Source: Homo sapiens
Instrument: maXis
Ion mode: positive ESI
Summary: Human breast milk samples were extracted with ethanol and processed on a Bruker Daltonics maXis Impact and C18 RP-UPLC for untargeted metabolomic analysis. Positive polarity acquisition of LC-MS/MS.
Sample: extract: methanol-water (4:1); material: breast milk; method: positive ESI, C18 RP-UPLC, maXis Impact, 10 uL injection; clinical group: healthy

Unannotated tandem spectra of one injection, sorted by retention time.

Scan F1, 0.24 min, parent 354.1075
97.0279: 14, 102.0113: 16, 115.0386: 13, 132.0333: 14, 143.0212: 15, 145.0329: 13, 155.0204: 16, 156.0243: 17, 161.0289: 30, 169.0331: 18, 173.0286: 13, 174.0420: 27, 183.0444: 15, 185.0298: 29, 187.0480: 19, 189.0412: 13, 197.0298: 24, 199.0462: 13, 203.0444: 25, 215.0400: 27, 221.0498: 18, 227.0429: 13, 245.0491: 100, 246.0521: 32, 247.0492: 18, 263.0600: 69, 287.0621: 18, 305.0691: 42

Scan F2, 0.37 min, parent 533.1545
97.0297: 2, 182.0314: 21, 191.0386: 35, 200.0436: 26, 201.0440: 2, 219.0159: 4, 227.0512: 2, 242.0535: 5, 254.0551: 2, 261.0284: 4, 263.0597: 19, 272.0645: 35, 279.0392: 9, 281.0714: 23, 282.0688: 2, 283.0731: 2, 321.0494: 18, 332.0841: 4, 333.0513: 3, 344.0883: 14, 353.0897: 40, 354.0970: 5, 362.0960: 100, 363.0621: 3, 363.0986: 7, 364.0957: 4, 381.0709: 4

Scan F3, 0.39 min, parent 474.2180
85.0262: 4, 86.0962: 48, 87.1021: 5, 127.0380: 8, 132.0763: 3, 132.1012: 100, 133.1064: 6, 145.0492: 13, 163.0585: 13, 164.0663: 2, 170.9985: 2, 221.0168: 5

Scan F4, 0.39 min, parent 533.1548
97.0283: 3, 170.9957: 2, 182.0322: 19, 191.0386: 42, 200.0437: 26, 219.0135: 2, 227.0497: 3, 242.0528: 3, 251.0590: 4, 261.0270: 8, 263.0605: 21, 264.0601: 2, 272.0648: 47, 273.0630: 2, 279.0392: 11, 281.0688: 26, 291.0333: 2, 321.0498: 12, 323.0831: 3, 332.0855: 4, 344.0859: 15, 353.0919: 40, 354.0901: 3, 362.0966: 100, 363.0655: 5, 363.0990: 5, 381.0713: 4

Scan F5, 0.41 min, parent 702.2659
127.0398: 3, 145.0485: 14, 163.0596: 43, 164.0648: 3, 191.0379: 3, 263.0604: 7, 272.0662: 7, 281.0706: 7, 325.1133: 15, 343.1221: 5, 344.0850: 4, 353.0912: 16, 362.0964: 100, 363.0982: 8, 365.1055: 22

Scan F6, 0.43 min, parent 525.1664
127.0379: 26, 145.0520: 20, 163.0585: 15, 165.0552: 20, 174.0421: 67, 175.0456: 17, 182.0780: 14, 183.0489: 40, 184.0733: 34, 191.0390: 13, 192.0551: 19, 245.0527: 56, 246.0581: 20, 255.0735: 49, 263.0638: 33, 264.0753: 92, 273.0829: 29, 287.0621: 17, 305.0714: 82, 306.0704: 22, 307.0690: 18, 345.1000: 31, 346.0967: 16, 347.0822: 34, 354.1071: 100, 365.0927: 32, 366.0941: 17, 383.1007: 24

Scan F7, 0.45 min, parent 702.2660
127.0391: 5, 145.0489: 14, 163.0598: 44, 164.0627: 4, 263.0599: 4, 272.0631: 7, 281.0695: 5, 325.1111: 18, 326.1149: 3, 343.1241: 5, 344.0871: 3, 353.0898: 14, 362.0965: 100, 363.1003: 9, 365.1055: 15

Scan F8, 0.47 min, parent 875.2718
353.0915: 5, 362.0966: 100, 363.0987: 8, 364.0904: 3, 533.1545: 11, 533.6594: 5, 534.1567: 3

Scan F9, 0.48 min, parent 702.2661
85.0295: 2, 97.0274: 2, 127.0393: 6, 145.0490: 15, 163.0594: 51, 164.0629: 3, 191.0383: 2, 263.0589: 3, 272.0677: 7, 281.0703: 9, 325.1126: 17, 343.1202: 5, 353.0910: 17, 362.0966: 100, 363.0996: 6, 365.1062: 17

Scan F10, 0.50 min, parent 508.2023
103.0558: 2, 120.0800: 100, 121.0837: 11, 131.0476: 3, 145.0543: 3, 149.0590: 5, 166.0856: 69, 167.0889: 5, 365.1048: 10

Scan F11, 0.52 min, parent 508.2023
120.0804: 100, 121.0849: 7, 145.0511: 5, 149.0602: 8, 166.0864: 69, 167.0888: 10, 261.0274: 2, 279.0396: 5, 347.1014: 2, 365.1042: 21

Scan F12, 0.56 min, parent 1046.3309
163.0604: 7, 325.1138: 6, 326.1155: 4, 343.1239: 5, 344.0860: 2, 360.1497: 2, 362.0963: 100, 363.1006: 11, 365.1062: 24, 533.1516: 43, 533.6495: 15, 534.1577: 4

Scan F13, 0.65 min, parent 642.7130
185.0936: 4, 191.0369: 12, 194.9982: 4, 261.0276: 22, 263.0529: 8, 283.0350: 7, 322.0508: 9, 353.0977: 18, 354.0951: 5, 362.0969: 100, 363.1012: 26, 365.1008: 13, 411.0117: 5, 454.0092: 6, 493.1540: 6

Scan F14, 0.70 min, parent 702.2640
145.0514: 8, 146.0531: 6, 163.0586: 28, 168.0726: 7, 182.0473: 6, 191.0416: 6, 213.9901: 7, 239.0067: 6, 263.0223: 9, 263.0584: 6, 265.0565: 6, 272.0709: 13, 279.0342: 10, 295.0133: 7, 308.0002: 9, 321.0490: 9, 322.0171: 7, 325.1118: 10, 336.9084: 7, 353.0854: 11, 357.2138: 13, 362.0961: 100, 365.1074: 51, 370.0294: 10, 372.0084: 7, 419.4969: 7, 516.9407: 11, 555.9196: 7

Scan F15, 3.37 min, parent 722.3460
116.0691: 67, 129.1022: 27, 157.1015: 28, 181.0984: 24, 181.1333: 23, 183.1470: 77, 197.1677: 20, 199.1064: 26, 201.1051: 27, 211.1438: 100, 215.1394: 32, 229.0990: 22, 240.1361: 41, 257.1295: 22, 280.1620: 22, 298.1723: 69, 313.1492: 34, 335.1873: 21, 353.2121: 25, 370.1672: 49, 371.2256: 99, 372.2290: 32, 440.2497: 20, 441.2098: 26, 468.2823: 28, 581.3566: 32, 650.3864: 41, 668.3995: 52

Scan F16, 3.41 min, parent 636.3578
110.0706: 76, 169.1326: 43, 181.0981: 41, 183.1487: 80, 205.1156: 45, 208.1085: 32, 209.0924: 51, 211.1437: 26, 252.1073: 73, 294.1811: 97, 322.1758: 52, 334.1858: 30, 363.2049: 50, 363.7068: 26, 365.2192: 31, 379.1681: 44, 392.2297: 45, 393.2134: 55, 415.2528: 28, 420.2297: 100, 420.7289: 79, 448.2319: 49, 449.2332: 24, 468.7597: 50, 525.2879: 27, 588.3488: 48, 589.3442: 41, 627.3493: 38

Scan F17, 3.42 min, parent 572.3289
110.0707: 38, 183.1487: 100, 184.1517: 17, 205.1166: 15, 207.0850: 7, 211.1440: 46, 212.1475: 7, 224.1143: 8, 252.1072: 36, 282.1819: 29, 308.1823: 18, 308.6870: 8, 334.1860: 11, 365.2052: 44, 365.7096: 19, 379.1702: 19, 379.2365: 8, 405.2279: 10, 413.7327: 17, 414.2296: 13, 420.2354: 7, 448.2285: 23, 449.2310: 8, 456.2737: 10, 462.2470: 7, 478.2997: 15, 519.2664: 25, 545.2826: 8

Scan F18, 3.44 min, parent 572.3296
110.0724: 23, 169.0933: 11, 169.1327: 9, 183.1498: 100, 187.1066: 8, 205.1179: 10, 207.0972: 9, 211.1446: 65, 224.1101: 8, 252.1087: 43, 282.1854: 43, 298.1782: 12, 308.1820: 48, 325.1986: 10, 334.1890: 31, 362.1420: 8, 365.2057: 37, 377.2306: 11, 379.1700: 17, 379.2335: 9, 413.7327: 31, 448.2314: 31, 456.7786: 14, 475.2636: 11, 478.3034: 12, 479.3068: 8, 519.2651: 19, 520.2585: 12

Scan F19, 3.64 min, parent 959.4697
183.1487: 45, 189.1213: 9, 199.0707: 6, 211.1447: 20, 266.1496: 4, 270.1463: 5, 286.1747: 100, 287.1768: 13, 385.2430: 12, 606.7823: 4, 644.0038: 4, 662.9901: 4, 700.4594: 4, 700.9945: 4, 708.3195: 4, 717.0549: 5, 729.3725: 5, 771.6738: 4, 771.7563: 4, 787.8862: 6, 809.9068: 4, 830.3932: 4, 858.4044: 4, 858.8987: 11, 887.6497: 4, 888.4171: 4, 955.7291: 4, 957.7497: 4

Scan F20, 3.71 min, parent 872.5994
86.0980: 15, 102.0549: 9, 157.1294: 13, 168.0706: 8, 183.1477: 54, 185.1237: 17, 189.0853: 9, 189.1251: 23, 204.0840: 14, 211.1414: 26, 212.1476: 13, 216.0964: 9, 240.1049: 9, 244.0950: 19, 281.1240: 8, 286.1747: 100, 287.1712: 9, 287.1989: 7, 313.1862: 7, 428.2189: 15, 463.1848: 8, 486.2770: 7, 664.3776: 7, 700.7650: 7, 714.3950: 10, 854.9214: 8, 860.4548: 7, 864.2063: 8

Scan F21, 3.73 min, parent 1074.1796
183.1501: 14, 197.1281: 5, 211.1460: 15, 244.0907: 6, 244.1231: 4, 258.0968: 4, 281.1761: 4, 286.1747: 100, 287.1769: 32, 385.2440: 6, 386.2480: 8, 513.7548: 4, 538.8278: 4, 552.7401: 4, 687.6551: 4, 813.3708: 4, 839.8552: 3, 868.3927: 4, 893.7625: 4, 896.0578: 5, 896.3595: 5, 902.4149: 4, 940.0975: 5, 940.5063: 4, 940.7771: 4, 945.7557: 5, 946.1006: 4, 966.7627: 4

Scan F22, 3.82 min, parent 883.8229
101.0721: 36, 136.0746: 33, 169.1335: 59, 183.1481: 83, 197.1275: 41, 199.1812: 47, 205.1183: 85, 211.1433: 76, 227.1733: 74, 230.1130: 62, 252.1075: 36, 280.1660: 64, 282.1808: 48, 298.1768: 46, 365.2069: 40, 426.2327: 47, 448.2292: 45, 540.7911: 37, 572.3297: 100, 572.8333: 48, 589.3213: 54, 658.3702: 37, 729.4072: 81, 745.4000: 35, 753.4113: 39, 804.4298: 47, 862.4733: 79, 863.4907: 42

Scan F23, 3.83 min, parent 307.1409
149.0131: 3, 155.0365: 6, 167.0195: 5, 167.0431: 2, 173.0494: 10, 175.9994: 3, 180.9704: 3, 191.0598: 34, 192.0620: 5, 209.0691: 100, 210.0740: 8, 211.0663: 2, 217.0865: 2, 218.8702: 3, 227.0811: 8, 228.0812: 3, 232.0845: 3, 289.1319: 3

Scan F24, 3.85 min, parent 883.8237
169.1321: 91, 183.1494: 99, 197.1280: 50, 199.1793: 96, 205.1156: 68, 211.1481: 72, 227.1725: 50, 230.1122: 49, 280.1654: 97, 298.1790: 58, 341.2195: 53, 379.1702: 39, 413.7294: 45, 415.2463: 53, 426.2366: 45, 445.2684: 35, 448.2325: 65, 540.7936: 63, 572.3281: 62, 589.8231: 55, 666.3514: 42, 729.4025: 86, 730.3999: 36, 745.4011: 56, 753.4029: 68, 753.9067: 41, 804.4399: 61, 862.4846: 100

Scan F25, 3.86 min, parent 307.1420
96.0577: 3, 108.0457: 15, 124.0478: 3, 126.0661: 3, 132.9667: 3, 154.0614: 7, 155.0384: 12, 155.0720: 3, 156.0106: 12, 156.0468: 4, 156.0778: 15, 164.9818: 3, 171.0113: 4, 173.0490: 7, 188.9856: 3, 191.0565: 14, 203.0194: 3, 207.0508: 3, 209.0709: 100, 210.0745: 7, 218.0219: 4, 227.0838: 6, 230.0834: 8, 236.0354: 6, 241.0094: 3, 245.1024: 4, 272.9899: 3, 305.1642: 4

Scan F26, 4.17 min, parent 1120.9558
197.1291: 89, 199.1802: 100, 227.1727: 73, 243.1083: 67, 280.1697: 66, 298.1779: 50, 415.2584: 38, 426.2361: 86, 448.2311: 56, 464.2234: 42, 572.3282: 63, 572.8267: 60, 598.3220: 87, 666.3656: 42, 691.3527: 39, 711.4066: 51, 784.9407: 79, 785.4554: 81, 824.4907: 41, 825.4794: 40, 862.4789: 69, 863.4754: 44, 866.4695: 42, 866.9737: 43, 895.9940: 42, 896.4926: 63, 933.5218: 45, 1120.9524: 53

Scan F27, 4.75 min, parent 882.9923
115.0850: 19, 136.0732: 30, 169.0978: 15, 183.1483: 52, 198.1260: 14, 211.1439: 60, 226.1167: 100, 227.1006: 25, 227.1185: 25, 233.1243: 19, 261.1240: 21, 268.1680: 28, 282.1816: 23, 318.1405: 16, 324.2285: 12, 339.2042: 18, 340.2017: 15, 410.2386: 28, 437.2094: 14, 453.2443: 17, 473.2341: 22, 566.3339: 19, 636.3010: 14, 677.4152: 18, 712.4008: 13, 740.4257: 16, 860.9348: 13, 861.9454: 12

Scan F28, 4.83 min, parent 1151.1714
136.0745: 22, 183.1467: 48, 198.1257: 31, 200.1364: 22, 211.1443: 59, 226.1183: 100, 245.1286: 48, 261.1223: 22, 268.1688: 25, 282.1855: 21, 318.1416: 24, 323.1698: 23, 340.1615: 24, 344.1946: 26, 354.1741: 21, 367.2341: 31, 410.2397: 35, 411.2422: 23, 436.2593: 35, 437.2195: 27, 453.2484: 44, 465.2199: 49, 473.2369: 35, 584.3040: 48, 683.3714: 30, 862.4773: 26, 889.5558: 33, 1143.6421: 23

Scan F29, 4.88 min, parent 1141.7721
101.0687: 34, 183.1481: 77, 197.1276: 26, 198.1228: 31, 199.1825: 21, 211.1430: 34, 226.1179: 100, 280.1688: 23, 298.1762: 25, 323.1698: 47, 327.1656: 49, 354.1759: 21, 355.2337: 39, 422.2442: 23, 426.2339: 31, 436.2601: 58, 440.2520: 25, 453.2431: 30, 470.2429: 25, 511.2888: 61, 533.3080: 27, 598.3104: 23, 624.3674: 65, 625.3737: 30, 697.3616: 49, 721.4161: 21, 1051.6011: 82, 1052.6040: 35

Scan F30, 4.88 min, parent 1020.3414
110.0713: 11, 183.1485: 28, 198.1202: 18, 199.1810: 11, 200.1423: 13, 211.1440: 45, 226.1186: 100, 243.1463: 13, 280.1727: 19, 309.1536: 23, 323.1697: 20, 325.1821: 12, 354.1789: 18, 406.2179: 11, 436.2553: 26, 440.2469: 11, 453.2466: 22, 470.2361: 14, 511.2889: 15, 533.3067: 15, 563.3037: 14, 566.3218: 12, 598.2976: 16, 624.3675: 17, 713.4387: 16, 862.4677: 12, 933.5175: 11, 953.5236: 16

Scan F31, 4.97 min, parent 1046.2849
138.0535: 29, 168.0630: 18, 169.1325: 26, 183.1472: 49, 198.1243: 29, 204.0857: 20, 211.1433: 43, 212.1443: 14, 226.1183: 100, 227.1224: 17, 245.1308: 14, 268.1648: 13, 309.1557: 15, 323.1732: 31, 366.1400: 34, 410.2351: 15, 436.2527: 30, 448.2280: 13, 453.2465: 18, 470.2421: 13, 511.2844: 19, 598.3026: 18, 624.3713: 17, 625.3784: 13, 640.3781: 14, 697.3615: 14, 862.4732: 14, 946.5356: 16

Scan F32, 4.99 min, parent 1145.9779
115.0854: 16, 136.0736: 17, 169.0954: 12, 183.1485: 54, 198.1218: 12, 211.1432: 41, 217.1338: 18, 226.1180: 100, 226.1525: 12, 227.1194: 21, 257.1208: 13, 268.1644: 15, 323.1715: 22, 324.2274: 15, 339.2047: 18, 340.1621: 14, 354.1729: 12, 367.2319: 11, 410.2401: 17, 436.2531: 42, 437.2580: 11, 452.2858: 14, 453.2474: 16, 473.2336: 13, 507.2282: 13, 511.2863: 17, 566.3239: 11, 624.3757: 15

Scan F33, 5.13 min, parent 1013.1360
101.0702: 11, 169.1351: 15, 183.1467: 44, 197.1272: 14, 198.1221: 24, 209.0955: 14, 211.1427: 35, 212.1418: 12, 226.1176: 100, 227.1232: 16, 240.1016: 11, 245.1287: 18, 257.1232: 12, 268.1672: 14, 323.1739: 28, 327.1648: 20, 339.2004: 13, 340.1716: 11, 341.1800: 12, 367.2324: 18, 410.2377: 12, 436.2545: 34, 453.2455: 16, 507.2263: 13, 511.2850: 11, 598.2998: 12, 624.3693: 18, 889.5343: 13

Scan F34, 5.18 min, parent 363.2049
183.0697: 7, 201.0778: 13, 202.0831: 2, 219.0897: 25, 237.0999: 100, 238.1036: 14, 239.1047: 3, 253.1146: 2, 255.1101: 17

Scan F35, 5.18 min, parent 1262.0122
169.1322: 22, 183.1473: 39, 197.1264: 18, 203.1207: 26, 211.1421: 47, 226.1180: 100, 226.1536: 15, 231.1139: 16, 257.1258: 16, 260.1039: 17, 323.1705: 34, 327.1661: 19, 354.1718: 24, 408.2592: 15, 426.2350: 16, 436.2557: 56, 437.2607: 29, 438.3086: 18, 507.2182: 15, 511.2838: 26, 512.2780: 16, 598.3031: 35, 599.3074: 20, 624.3745: 29, 697.3746: 17, 1059.6268: 28, 1060.6128: 17, 1143.6454: 28

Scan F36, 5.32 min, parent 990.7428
129.1015: 13, 169.1321: 14, 183.1490: 25, 197.1261: 12, 198.1227: 13, 211.1444: 40, 212.1420: 17, 226.1192: 100, 226.1550: 12, 227.1213: 21, 245.1287: 22, 280.1670: 16, 286.1790: 12, 323.1774: 20, 325.1938: 13, 339.2037: 12, 340.1909: 14, 354.1779: 13, 410.2372: 13, 422.2340: 12, 436.2545: 19, 453.2488: 14, 507.2291: 12, 511.2924: 20, 578.3101: 16, 598.3094: 15, 624.3729: 17, 640.3739: 13

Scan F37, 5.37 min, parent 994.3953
115.0873: 12, 136.0741: 15, 159.1137: 10, 169.1323: 17, 171.1104: 10, 183.1474: 59, 197.1279: 13, 198.1237: 15, 207.1135: 10, 211.1429: 31, 217.1315: 12, 226.1192: 100, 226.1508: 13, 228.1313: 14, 229.1171: 10, 268.1635: 12, 282.1783: 18, 323.1666: 24, 328.1740: 10, 354.1795: 22, 396.2280: 10, 410.2393: 16, 422.2420: 12, 436.2510: 21, 440.2458: 13, 511.2885: 13, 624.3711: 20, 905.4789: 11

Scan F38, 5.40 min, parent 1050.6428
110.0700: 16, 183.1489: 45, 198.1199: 18, 207.1149: 19, 211.1459: 60, 226.1162: 100, 227.1261: 18, 245.1348: 16, 261.1233: 17, 268.1643: 29, 322.1801: 19, 323.1710: 38, 340.1691: 16, 354.1764: 31, 355.1794: 15, 367.2359: 19, 410.2397: 23, 436.2579: 25, 452.2856: 19, 453.2457: 23, 511.2847: 17, 525.3408: 17, 566.3388: 27, 624.3760: 25, 636.2922: 16, 697.3663: 21, 776.4662: 17, 862.4855: 21

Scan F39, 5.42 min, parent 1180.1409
136.0764: 24, 169.1330: 18, 183.1479: 38, 198.1240: 16, 211.1428: 34, 226.1176: 100, 257.1322: 14, 260.1021: 12, 268.1674: 20, 323.1721: 25, 339.1980: 25, 340.1962: 14, 342.1839: 19, 354.1737: 20, 365.2092: 13, 367.2327: 16, 436.2552: 40, 437.2547: 14, 440.2495: 12, 533.3066: 13, 549.3355: 13, 573.3179: 14, 598.2924: 27, 624.3651: 13, 911.4922: 12, 912.5126: 13, 1059.6195: 14, 1143.6167: 15

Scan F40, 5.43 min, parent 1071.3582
136.0786: 19, 169.1333: 39, 183.1511: 31, 211.1445: 55, 212.1461: 15, 226.1183: 100, 233.1212: 16, 245.1275: 22, 268.1667: 15, 298.1787: 17, 309.1537: 21, 323.1718: 31, 340.1580: 21, 354.1823: 22, 355.1707: 23, 410.2383: 17, 415.2482: 17, 436.2521: 26, 448.2339: 17, 453.2451: 16, 552.3179: 15, 566.3292: 16, 598.3063: 15, 624.3768: 18, 640.3649: 18, 697.3676: 18, 776.4532: 15, 890.0286: 16

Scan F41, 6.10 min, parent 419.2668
211.1001: 12, 229.1106: 21, 247.1208: 63, 248.1246: 6, 265.1316: 100, 266.1352: 9, 267.1299: 2, 283.1414: 11, 419.2674: 3

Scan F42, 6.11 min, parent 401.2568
211.0997: 12, 212.1033: 2, 229.1100: 17, 247.1212: 67, 248.1238: 9, 249.1534: 10, 265.1320: 100, 266.1357: 13, 283.1421: 12, 385.2816: 2

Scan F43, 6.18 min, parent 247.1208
98.9890: 7, 110.9739: 7, 111.9797: 7, 123.1140: 8, 149.0098: 9, 189.0050: 7, 201.0524: 8, 211.1006: 34, 212.1114: 10, 215.0355: 11, 227.0921: 7, 229.1076: 36, 231.1130: 7, 231.1462: 10, 233.1043: 8, 245.1082: 7, 247.1219: 100

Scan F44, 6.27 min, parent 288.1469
101.9525: 7, 126.9587: 5, 131.0014: 5, 159.0213: 5, 186.1631: 7, 193.0737: 9, 201.0503: 5, 211.0990: 14, 215.1535: 5, 229.1127: 17, 233.0789: 5, 240.1057: 5, 246.9890: 8, 247.1232: 48, 248.1201: 13, 249.1299: 5, 249.7907: 5, 265.1303: 100, 266.1389: 9, 283.1475: 23

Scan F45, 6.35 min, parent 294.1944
95.0790: 3, 96.0886: 2, 98.9768: 6, 103.0196: 9, 103.1023: 3, 109.1049: 4, 112.0293: 16, 116.9849: 5, 131.0012: 46, 132.0051: 4, 133.0161: 3, 134.9951: 3, 149.0106: 53, 149.1366: 4, 153.0108: 3, 167.0223: 42, 169.0315: 2, 171.0224: 3, 173.0921: 2, 223.0500: 31, 239.1319: 20, 257.1410: 35, 258.1474: 4, 259.1548: 4, 275.1528: 100, 275.2472: 2, 276.1557: 10, 279.1608: 3

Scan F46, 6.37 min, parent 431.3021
85.1000: 4, 112.0271: 33, 121.0338: 8, 131.0015: 23, 133.0619: 7, 149.0141: 27, 166.0901: 5, 167.0214: 18, 183.1754: 7, 203.1117: 33, 223.0487: 100, 224.0521: 7, 239.1284: 12, 243.1382: 3, 251.0887: 3, 257.1442: 15, 275.1526: 51, 276.1569: 6, 293.1613: 23, 294.1896: 4, 294.6982: 3, 311.1647: 5, 313.1737: 3, 315.2053: 3, 331.1787: 32, 332.1838: 9, 349.1915: 29, 353.1913: 4

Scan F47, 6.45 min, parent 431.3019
95.0863: 4, 112.0272: 37, 131.0012: 38, 149.0112: 58, 167.0227: 70, 183.1743: 9, 185.0325: 4, 203.1105: 48, 223.0488: 100, 224.0507: 9, 225.0574: 4, 239.1305: 16, 241.0565: 4, 257.1434: 20, 257.2120: 12, 275.1530: 100, 276.1564: 11, 293.1631: 40, 294.1934: 43, 294.6956: 10, 311.1697: 6, 313.1682: 6, 331.1794: 58, 332.1822: 8, 349.1895: 68, 350.1923: 14, 351.1934: 5, 405.2144: 5

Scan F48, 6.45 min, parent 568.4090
112.0277: 6, 131.0011: 3, 149.0112: 3, 167.0222: 5, 183.1746: 5, 203.1112: 39, 212.1163: 9, 223.0482: 16, 239.1305: 2, 257.1417: 3, 257.2113: 5, 275.1523: 9, 293.1648: 4, 294.1945: 79, 294.6968: 25, 295.1976: 6, 296.1903: 2, 297.2034: 100, 298.2059: 6, 303.1991: 6, 303.7013: 2, 313.1686: 2, 331.1785: 23, 332.1831: 3, 349.1895: 22, 350.1931: 4

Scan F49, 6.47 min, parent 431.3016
95.0875: 7, 109.1006: 7, 112.0293: 22, 121.0304: 8, 131.0004: 41, 149.0120: 62, 167.0211: 82, 183.1745: 12, 185.0331: 9, 203.1106: 73, 212.1176: 10, 223.0488: 100, 224.0561: 8, 225.0483: 6, 239.1329: 22, 257.1429: 40, 257.2109: 11, 275.1527: 95, 276.1581: 13, 293.1643: 53, 294.1942: 46, 294.6971: 6, 295.1914: 9, 311.1755: 13, 331.1788: 93, 332.1795: 12, 349.1900: 97, 350.1875: 18

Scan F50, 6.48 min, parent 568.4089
149.0130: 2, 167.0216: 3, 203.1099: 17, 212.1167: 4, 223.0479: 8, 257.2099: 2, 275.1520: 6, 293.2091: 6, 294.1945: 21, 294.6966: 8, 297.2028: 100, 298.2059: 5, 331.1782: 8, 349.1890: 9

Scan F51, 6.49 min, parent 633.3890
167.0185: 7, 177.0016: 4, 210.1137: 3, 230.0615: 3, 239.1291: 11, 257.1465: 15, 272.0690: 4, 275.1534: 100, 276.1559: 20, 293.1610: 24, 294.1674: 9, 311.1736: 5, 313.1700: 15, 324.1728: 4, 331.1776: 32, 332.1791: 6, 333.1914: 4, 349.1854: 9, 350.1930: 5, 357.1483: 4, 357.1952: 6, 358.2012: 4, 359.1754: 38, 360.1939: 4, 377.1807: 32, 378.1883: 4, 514.3511: 4, 531.3557: 4
